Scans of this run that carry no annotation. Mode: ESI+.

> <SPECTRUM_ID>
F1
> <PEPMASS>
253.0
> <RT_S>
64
m/z (Th),abundance
62.6,122
89.4,120
98.3,101
107.3,114
120.9,96
144.9,106
149.9,96
149.9,135
158.9,96
164.0,133
165.7,112
175.0,120
180.9,263
182.9,125
183.9,88
193.9,157
195.9,133
198.9,574
199.9,96
200.9,167
200.9,117
201.0,117
204.9,125
208.9,133
216.9,361
217.9,109
218.9,101
219.9,101
221.7,98
230.9,146
234.9,999
235.9,244
236.9,117
237.0,247
237.9,101
253.0,165

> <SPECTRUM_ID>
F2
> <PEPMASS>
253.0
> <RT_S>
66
m/z (Th),abundance
80.1,138
105.7,122
110.0,141
112.5,151
120.9,135
134.5,154
140.9,164
142.0,157
148.2,186
152.9,151
153.7,154
162.1,129
164.0,177
168.9,148
178.9,148
180.9,363
182.4,186
182.9,167
183.9,129
184.4,180
192.9,190
197.2,145
198.9,572
199.9,132
199.9,318
200.9,180
207.4,141
216.9,649
217.9,328
218.9,167
219.0,151
234.6,173
234.9,999
235.9,125
236.9,395
253.0,296

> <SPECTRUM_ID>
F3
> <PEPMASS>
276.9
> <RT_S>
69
m/z (Th),abundance
70.2,222
96.9,318
116.9,274
134.9,340
140.8,377
152.9,244
153.0,274
154.9,333
162.0,141
168.9,303
177.4,326
183.9,377
191.0,303
192.9,281
194.3,96
194.9,59
198.9,681
199.9,237
207.4,326
212.9,215
216.9,496
217.0,437
217.1,52
217.9,296
224.9,274
230.2,215
234.9,999
236.0,437
237.0,333
253.0,185
260.0,333
260.9,318

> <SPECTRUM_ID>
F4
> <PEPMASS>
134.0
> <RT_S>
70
m/z (Th),abundance
59.8,414
80.5,111
89.0,807
98.0,474
116.9,434
116.9,404
118.8,272
120.1,414
120.9,656
125.0,999
134.0,515

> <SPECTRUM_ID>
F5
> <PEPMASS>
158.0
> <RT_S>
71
m/z (Th),abundance
49.8,141
88.8,230
89.0,811
98.0,206
98.5,239
99.0,211
107.0,235
116.0,676
116.9,314
117.0,103
117.0,192
117.9,150
120.9,291
125.0,525
126.0,188
131.1,47
134.0,999
134.3,66
134.5,305
134.9,520
135.0,197
135.2,89
135.2,89
137.0,211
137.8,89
138.9,136
143.0,347
143.1,89
143.3,75
143.5,202
144.0,333
153.0,295
154.0,160
154.9,70
155.7,103
156.0,216

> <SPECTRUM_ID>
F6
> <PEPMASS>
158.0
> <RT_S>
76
m/z (Th),abundance
67.4,131
70.7,54
88.5,99
89.0,258
89.5,140
97.9,226
98.0,538
101.4,131
104.9,176
107.0,217
107.0,235
108.0,104
112.0,68
116.0,457
116.9,321
117.0,172
117.9,217
118.5,59
118.9,149
125.0,606
125.5,59
125.5,249
126.0,140
128.1,194
130.7,158
134.0,999
134.5,154
134.9,122
135.0,194
135.5,217
139.0,208
140.9,203
143.0,470
153.9,167
154.7,77
154.8,258

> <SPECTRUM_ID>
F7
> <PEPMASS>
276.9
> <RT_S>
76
m/z (Th),abundance
48.1,511
50.1,488
78.0,422
101.0,566
117.9,366
132.8,222
134.9,500
137.0,300
152.9,522
155.9,522
163.9,400
166.1,455
167.3,488
168.9,522
173.0,577
180.9,433
184.1,533
194.9,799
195.5,544
198.9,377
200.9,222
216.9,522
217.0,488
221.9,621
224.9,322
230.9,422
231.0,433
234.9,466
234.9,966
235.0,999
237.0,455
243.9,133
248.9,533
253.0,400
254.0,344
259.1,289

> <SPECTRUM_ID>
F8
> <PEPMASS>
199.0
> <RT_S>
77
m/z (Th),abundance
55.9,302
58.6,225
62.7,202
93.0,206
105.6,156
107.0,270
116.9,156
117.0,156
121.0,358
122.0,170
122.9,463
128.3,174
132.0,215
133.2,183
134.9,220
139.0,719
139.0,312
139.0,348
141.0,344
142.0,192
143.0,234
157.0,687
157.0,188
158.0,408
159.0,440
160.0,197
160.9,156
161.2,165
163.5,179
175.0,999
176.0,179
177.0,362
177.4,165
178.0,197
180.9,165
193.0,284

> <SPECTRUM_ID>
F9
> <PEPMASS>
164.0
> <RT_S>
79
m/z (Th),abundance
70.7,165
74.5,53
89.0,154
98.0,343
98.5,284
99.0,301
105.0,390
108.4,154
116.0,402
116.9,183
120.9,242
124.0,301
125.0,999
126.0,290
130.1,189
133.6,95
133.8,284
134.0,319
134.9,443
135.0,242
136.1,177
139.0,242
143.0,449
143.1,106
143.5,225
146.0,325
146.4,100
147.1,177
150.9,230
152.0,313
153.0,260
157.0,296
158.2,41

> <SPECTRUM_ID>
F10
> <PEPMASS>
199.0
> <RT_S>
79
m/z (Th),abundance
47.1,131
56.2,120
62.5,120
77.1,160
85.0,179
103.5,270
111.2,182
116.0,131
116.9,299
118.9,208
120.9,171
121.9,208
122.9,142
125.0,146
132.0,142
134.9,157
138.7,175
139.0,999
139.9,128
140.0,142
141.0,299
150.1,182
150.9,168
152.9,139
155.1,150
156.9,142
157.0,609
158.0,197
158.0,146
158.6,150
159.0,259
163.0,150
169.0,193
174.0,193
175.0,966
177.0,292

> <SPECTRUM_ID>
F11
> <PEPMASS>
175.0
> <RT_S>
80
m/z (Th),abundance
52.2,222
56.1,251
64.8,217
72.7,212
89.0,222
96.5,222
98.0,290
107.0,488
112.9,217
113.3,227
116.0,502
116.0,275
116.9,454
118.9,203
119.0,208
121.0,463
122.9,227
126.5,275
130.0,270
134.0,473
134.9,241
135.5,227
136.9,203
139.0,343
143.0,270
143.5,246
144.5,212
147.0,217
151.0,319
157.0,859
157.1,222
159.0,236
159.0,212
167.0,227
173.4,222
175.0,999

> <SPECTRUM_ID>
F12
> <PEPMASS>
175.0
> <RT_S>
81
m/z (Th),abundance
47.9,144
48.1,154
65.8,133
79.8,178
80.9,192
89.9,205
91.4,274
102.0,150
107.0,164
107.0,157
114.2,154
116.0,157
116.9,215
118.9,157
120.9,154
121.0,175
123.0,349
124.8,144
125.0,178
133.6,157
134.0,181
139.0,267
139.0,185
139.9,267
141.0,298
143.0,181
143.5,198
147.5,150
157.0,705
158.0,335
159.0,240
164.0,240
164.5,175
168.0,192
171.0,150
175.0,999

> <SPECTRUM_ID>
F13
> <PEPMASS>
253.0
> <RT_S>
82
m/z (Th),abundance
59.4,110
64.3,154
70.8,117
77.3,103
117.0,101
125.1,117
126.5,108
139.0,138
148.0,119
161.0,129
164.9,131
166.9,119
167.1,122
168.9,101
171.0,119
176.9,124
179.5,126
180.9,194
186.9,126
186.9,117
195.1,101
198.9,480
199.9,243
201.9,133
203.9,133
208.9,227
213.0,126
213.9,131
216.9,428
218.9,199
233.6,110
234.4,108
235.0,999
235.9,185
236.9,316
253.0,182

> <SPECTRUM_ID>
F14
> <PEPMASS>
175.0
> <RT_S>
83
m/z (Th),abundance
46.1,179
55.6,193
59.9,188
60.9,206
61.8,220
70.4,242
75.3,260
97.6,188
98.0,233
98.0,202
101.0,211
101.7,197
104.9,170
107.0,170
107.8,211
116.9,242
120.9,390
122.0,229
122.9,193
124.9,202
125.0,287
127.9,273
129.0,260
129.5,233
134.0,229
134.9,206
136.9,197
139.0,372
141.0,314
143.0,193
144.4,251
157.0,833
160.0,175
167.0,251
173.0,246
175.0,999

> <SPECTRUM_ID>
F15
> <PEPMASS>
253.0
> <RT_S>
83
m/z (Th),abundance
55.0,145
96.0,159
120.9,191
126.1,163
131.9,198
134.6,156
146.2,170
167.1,280
167.9,181
168.9,159
172.5,174
174.9,198
177.6,170
180.9,460
181.9,149
184.4,181
185.1,159
186.9,181
191.9,152
194.9,152
195.1,198
195.9,166
198.9,383
199.9,259
213.4,174
216.9,460
218.9,163
221.9,216
226.5,163
228.9,184
230.9,223
232.9,174
235.0,999
236.0,198
236.9,262
253.0,244

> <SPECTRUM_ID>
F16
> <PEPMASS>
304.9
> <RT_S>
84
m/z (Th),abundance
103.1,594
147.0,377
163.9,509
175.7,377
184.2,509
198.9,462
203.9,565
220.9,424
222.4,537
226.9,377
230.9,434
233.9,509
234.4,368
236.0,415
236.4,603
237.0,386
237.2,396
237.9,358
238.9,575
240.0,613
242.9,396
243.9,358
244.9,358
244.9,424
245.9,999
249.9,396
250.9,368
256.9,415
260.9,528
263.0,490
263.9,415
264.9,490
266.9,386
269.9,405
292.9,500
300.0,452

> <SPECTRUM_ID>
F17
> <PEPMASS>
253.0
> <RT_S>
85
m/z (Th),abundance
75.2,161
80.0,131
86.6,142
88.2,134
110.6,129
120.9,156
133.0,112
134.0,140
134.9,120
141.6,131
156.9,112
157.0,115
169.0,115
176.9,129
180.9,356
181.9,140
195.1,134
195.1,172
196.9,266
198.9,999
199.0,115
199.9,214
200.9,235
201.0,140
201.9,115
207.0,137
208.1,131
208.9,129
216.9,586
218.9,123
230.9,123
235.0,900
236.9,219
239.9,126
252.9,249
253.0,298

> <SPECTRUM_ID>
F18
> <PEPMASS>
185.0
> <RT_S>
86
m/z (Th),abundance
57.0,120
78.5,153
89.0,342
98.0,176
98.0,139
100.9,120
102.1,176
107.0,176
110.9,126
116.0,345
116.5,183
116.9,163
120.3,193
121.0,123
124.0,156
125.0,717
125.1,173
125.3,123
126.0,176
127.0,153
133.0,123
133.9,146
134.0,999
136.9,189
139.0,146
142.9,219
143.0,179
144.0,193
144.9,136
156.0,139
157.0,123
165.0,146
173.0,189
175.0,133
176.9,153
178.9,146

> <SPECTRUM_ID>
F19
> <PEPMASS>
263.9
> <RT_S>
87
m/z (Th),abundance
68.7,536
92.7,258
106.5,185
116.9,377
117.9,304
125.0,278
149.0,185
161.9,265
168.9,245
172.9,357
180.9,232
182.9,258
185.1,106
189.9,284
194.9,364
195.4,298
197.9,79
198.9,999
199.0,99
199.9,278
202.9,251
208.9,258
211.0,337
216.9,423
218.0,192
222.3,331
226.9,318
228.9,304
230.9,351
235.0,986
238.9,185
244.9,490
245.9,331
247.5,53
255.0,159
263.9,225

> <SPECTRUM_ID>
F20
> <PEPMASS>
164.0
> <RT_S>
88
m/z (Th),abundance
68.5,390
89.0,276
94.9,99
98.0,439
98.0,319
98.5,326
105.9,248
107.0,439
116.0,772
116.1,99
116.9,439
117.2,177
123.6,99
125.0,978
125.5,404
127.0,262
127.9,205
132.9,227
133.2,149
134.0,999
134.1,149
134.4,64
134.5,432
134.9,602
137.4,376
138.9,397
139.0,333
139.3,113
143.0,914
143.5,106
146.0,453
152.9,290
155.0,751
157.0,276
158.1,191
164.0,333

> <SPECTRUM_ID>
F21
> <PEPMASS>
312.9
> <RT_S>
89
m/z (Th),abundance
46.1,307
83.4,217
89.9,235
148.5,187
162.9,211
184.5,319
192.9,205
209.9,265
210.9,235
214.9,199
217.8,241
218.9,265
219.9,169
223.2,156
234.9,175
237.0,289
240.4,319
246.4,445
254.9,217
258.8,162
258.9,867
259.9,180
261.4,223
261.9,223
270.4,277
276.9,849
277.9,259
278.9,265
286.9,301
291.9,162
292.9,211
294.9,999
295.9,211
296.9,235
297.6,162
312.9,433

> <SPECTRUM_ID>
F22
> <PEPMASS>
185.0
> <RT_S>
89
m/z (Th),abundance
48.3,185
54.2,173
67.9,254
89.0,410
89.9,283
97.7,300
98.0,329
100.0,202
107.0,410
107.0,289
116.0,595
116.9,254
117.0,277
125.0,999
127.0,225
134.0,987
134.5,329
134.9,318
135.0,358
136.5,225
138.4,219
139.0,243
139.0,283
143.0,260
145.0,271
146.5,341
152.0,289
152.9,179
157.0,352
158.5,208
164.0,329
165.0,260
173.0,375
173.5,208
175.0,208
176.0,243

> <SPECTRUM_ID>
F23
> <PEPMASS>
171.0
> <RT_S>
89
m/z (Th),abundance
46.4,483
51.9,505
70.4,263
107.2,318
116.0,680
116.9,999
116.9,439
117.9,318
125.0,505
134.0,450
134.5,55
134.9,571
136.0,241
139.0,373
153.0,680
153.0,461
154.0,417

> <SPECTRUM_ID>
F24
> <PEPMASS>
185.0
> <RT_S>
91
m/z (Th),abundance
49.8,270
55.7,199
63.4,281
88.9,326
89.9,215
97.9,237
98.0,281
98.5,254
102.2,199
104.9,265
107.0,237
116.0,348
116.9,237
117.0,226
117.7,166
119.0,536
120.9,326
121.0,287
125.0,546
126.0,270
134.0,536
134.5,270
135.0,248
136.0,232
136.9,348
139.0,337
141.0,243
143.0,999
143.5,353
143.5,155
145.0,298
145.9,270
150.9,287
157.0,309
175.0,182
185.0,199

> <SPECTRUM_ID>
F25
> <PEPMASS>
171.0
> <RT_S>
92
m/z (Th),abundance
80.3,465
84.8,168
107.0,534
116.0,564
116.9,475
117.9,445
125.0,485
134.0,633
134.9,999
136.9,495
137.0,148
148.9,356
150.9,514
153.0,495
171.0,485

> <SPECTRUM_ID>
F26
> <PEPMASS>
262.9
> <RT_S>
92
m/z (Th),abundance
111.8,395
126.0,494
134.9,417
144.0,373
150.9,571
174.9,318
180.9,406
182.9,340
185.9,318
186.9,351
187.9,527
194.9,637
196.9,516
198.9,329
198.9,999
199.9,263
201.0,549
201.9,362
214.9,362
216.9,944
218.9,318
226.9,472
227.9,417
231.4,648
232.0,527
235.0,966
236.0,823
236.1,571
237.0,494
238.9,659
241.1,230
242.0,615
244.9,351
245.9,220
251.5,461
253.0,296

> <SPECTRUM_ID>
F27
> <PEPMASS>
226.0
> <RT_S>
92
m/z (Th),abundance
56.5,156
120.2,212
121.0,469
131.0,162
139.0,273
141.0,223
146.0,212
146.9,156
151.0,140
157.0,999
160.9,240
166.9,301
167.0,167
168.2,251
168.9,117
171.3,229
172.0,223
175.0,251
178.9,268
180.9,201
202.9,223
207.9,156
210.0,128
212.9,223
216.9,173
221.0,212

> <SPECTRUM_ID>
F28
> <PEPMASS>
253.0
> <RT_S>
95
m/z (Th),abundance
51.9,99
66.5,121
102.1,82
102.5,93
112.0,95
114.4,101
125.1,149
132.0,97
134.9,95
136.1,101
165.3,138
165.9,108
167.1,99
173.8,95
175.0,84
178.9,106
180.9,257
194.4,123
195.1,140
198.8,95
198.9,449
199.9,110
200.8,117
200.9,91
201.9,106
208.9,84
212.4,104
216.9,220
217.9,88
217.9,110
218.9,170
234.9,999
236.0,121
236.9,88
237.0,86
253.0,313

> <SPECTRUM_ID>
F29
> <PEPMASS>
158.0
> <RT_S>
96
m/z (Th),abundance
89.4,147
91.0,288
98.0,604
107.0,310
116.0,999
116.4,135
116.5,305
116.9,480
117.5,135
125.0,327
125.5,293
126.0,327
126.5,231
133.0,73
133.8,322
134.0,305
134.5,265
134.9,158
135.0,248
135.0,102
136.9,316
139.0,237
143.0,339
153.0,169

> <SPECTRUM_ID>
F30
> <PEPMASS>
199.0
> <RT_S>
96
m/z (Th),abundance
48.0,232
49.0,163
59.5,186
63.9,290
64.6,238
65.0,325
67.0,267
75.8,279
94.2,320
102.7,209
114.0,197
117.0,407
120.9,285
122.9,186
126.1,285
129.0,482
130.0,285
132.0,372
134.9,378
134.9,308
139.0,999
139.9,238
140.9,186
141.0,226
151.0,215
151.5,256
157.0,639
159.0,494
171.0,279
173.5,197
175.0,412
176.0,569
177.0,418
177.0,197
178.0,180
193.0,250

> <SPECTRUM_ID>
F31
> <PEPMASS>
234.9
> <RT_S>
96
m/z (Th),abundance
76.9,370
82.9,253
86.2,208
90.1,344
101.9,246
106.0,272
120.3,311
132.9,272
133.0,311
134.9,292
135.9,253
142.8,331
158.0,305
164.9,298
169.9,350
180.9,415
182.9,221
183.9,266
184.0,318
185.0,285
186.0,214
186.9,246
187.0,441
188.9,675
194.0,324
198.9,999
199.9,272
200.0,318
200.9,246
207.1,292
208.9,298
216.9,525
231.9,285
233.0,234
234.9,454
235.0,285

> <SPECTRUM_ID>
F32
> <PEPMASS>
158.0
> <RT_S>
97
m/z (Th),abundance
57.3,360
66.4,519
89.0,629
89.4,470
98.0,519
104.9,350
107.0,939
107.5,529
115.1,350
116.0,549
116.9,689
125.0,539
126.0,549
134.0,999
134.5,979
134.9,519
139.0,519
143.0,539
143.5,100
145.0,500
153.0,290
154.9,280

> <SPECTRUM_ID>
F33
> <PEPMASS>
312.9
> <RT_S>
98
m/z (Th),abundance
59.5,177
88.5,214
105.0,214
105.1,205
155.0,223
173.0,167
174.9,190
187.9,167
188.4,177
188.6,181
216.9,246
232.9,209
236.2,190
242.9,167
244.9,223
245.9,167
246.9,270
254.4,223
258.9,200
260.9,186
261.4,195
261.9,362
269.9,214
269.9,200
270.9,279
272.9,172
275.9,205
276.9,181
276.9,999
277.9,190
278.9,172
291.5,256
294.9,520
295.9,190
296.9,186
312.9,511

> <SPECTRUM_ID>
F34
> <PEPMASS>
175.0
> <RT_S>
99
m/z (Th),abundance
51.3,147
53.0,127
53.0,144
64.1,136
67.7,136
75.8,111
88.9,158
101.0,113
101.0,141
107.0,119
110.0,127
116.0,274
116.9,230
117.0,155
118.9,130
120.9,119
121.0,158
121.0,199
122.9,119
124.9,119
125.0,163
134.0,280
139.0,999
139.0,130
140.0,208
141.0,249
143.0,152
147.0,149
148.9,174
154.9,136
156.0,144
157.0,376
158.0,155
159.0,241
173.5,213
175.0,614

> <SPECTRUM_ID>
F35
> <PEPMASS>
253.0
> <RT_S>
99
m/z (Th),abundance
48.0,121
71.2,133
116.2,121
121.0,128
132.0,112
141.3,114
150.6,119
160.9,103
164.0,135
180.9,114
181.9,105
182.9,130
186.9,103
191.8,123
191.9,149
193.9,101
195.1,380
195.4,110
195.9,105
198.9,743
199.9,112
200.0,137
200.9,117
203.5,119
208.9,121
216.9,368
217.9,112
218.9,153
230.9,117
233.4,142
234.9,999
236.0,171
236.9,178
237.0,126
237.7,103
253.0,167

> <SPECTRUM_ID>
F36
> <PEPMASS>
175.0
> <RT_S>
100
m/z (Th),abundance
47.9,203
51.2,211
54.2,215
60.6,187
65.9,275
75.3,175
88.2,163
89.0,255
90.7,171
95.0,179
107.0,287
108.0,191
110.7,175
113.4,199
116.0,243
116.9,390
117.0,227
122.9,314
134.9,279
136.9,171
137.4,239
139.0,816
141.0,454
143.0,199
143.5,199
144.3,183
148.9,171
151.1,171
153.0,167
153.0,167
157.0,744
158.0,191
159.0,195
164.5,167
171.0,175
175.0,999

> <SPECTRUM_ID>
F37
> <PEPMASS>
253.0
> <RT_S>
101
m/z (Th),abundance
46.3,220
50.3,263
63.8,244
68.3,282
72.4,258
100.4,220
125.1,244
132.9,263
139.0,311
140.9,210
145.0,210
146.5,244
149.9,210
155.9,220
162.0,234
167.1,268
169.0,258
180.9,607
181.9,373
182.9,220
191.9,492
195.1,287
195.9,301
198.9,927
199.4,229
208.9,234
209.4,215
216.9,774
218.9,220
230.9,258
234.9,999
236.0,258
237.5,311
237.9,249
239.4,229
249.0,258

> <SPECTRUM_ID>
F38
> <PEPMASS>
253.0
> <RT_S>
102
m/z (Th),abundance
45.5,152
62.0,145
62.5,204
88.3,145
104.6,162
112.1,145
126.5,218
129.8,149
154.2,183
156.7,200
168.9,176
177.4,176
180.9,225
184.9,166
195.1,256
198.9,864
199.4,166
199.9,363
200.9,152
203.0,180
206.9,162
208.4,180
208.9,221
214.9,166
216.0,183
216.9,152
217.9,156
218.9,162
230.9,176
234.9,999
235.0,228
235.1,152
236.0,187
236.9,439
237.9,145
253.0,232

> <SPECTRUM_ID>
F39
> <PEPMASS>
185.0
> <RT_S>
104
m/z (Th),abundance
57.8,283
89.0,330
89.5,396
97.9,273
98.0,424
98.5,264
102.0,203
104.0,203
107.0,400
109.0,264
116.0,283
116.0,245
116.9,250
118.9,236
119.9,207
123.0,203
124.9,254
125.0,443
125.5,278
126.0,269
127.0,330
133.1,193
134.0,999
134.5,236
134.9,349
135.0,207
139.0,221
141.0,203
143.0,306
143.0,641
145.5,311
153.9,273
155.0,236
164.0,207
175.0,221
176.0,240

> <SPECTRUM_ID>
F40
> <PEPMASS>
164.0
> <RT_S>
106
m/z (Th),abundance
48.0,196
63.8,220
65.2,134
89.0,167
95.9,225
98.0,167
98.7,96
99.0,272
99.3,62
107.0,210
108.2,67
112.0,253
116.0,311
116.9,172
118.9,359
119.0,272
119.4,229
120.9,196
125.0,679
125.5,320
126.0,215
134.0,569
134.5,239
134.9,435
135.0,244
135.0,229
136.9,167
137.0,263
139.0,205
139.9,43
143.0,999
143.1,57
155.0,263
159.9,191
164.0,220

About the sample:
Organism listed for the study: Actinomyces
Mass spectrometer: maXis
Study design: Fractions of extracts from 39 marine-derived actinomycete bacterial strains were analysed by LC-MS for natural product discovery. Solvent blanks are interspersed between samples. No experimental comparison is designed.
Project: ICBG Stuffs Upload
Repository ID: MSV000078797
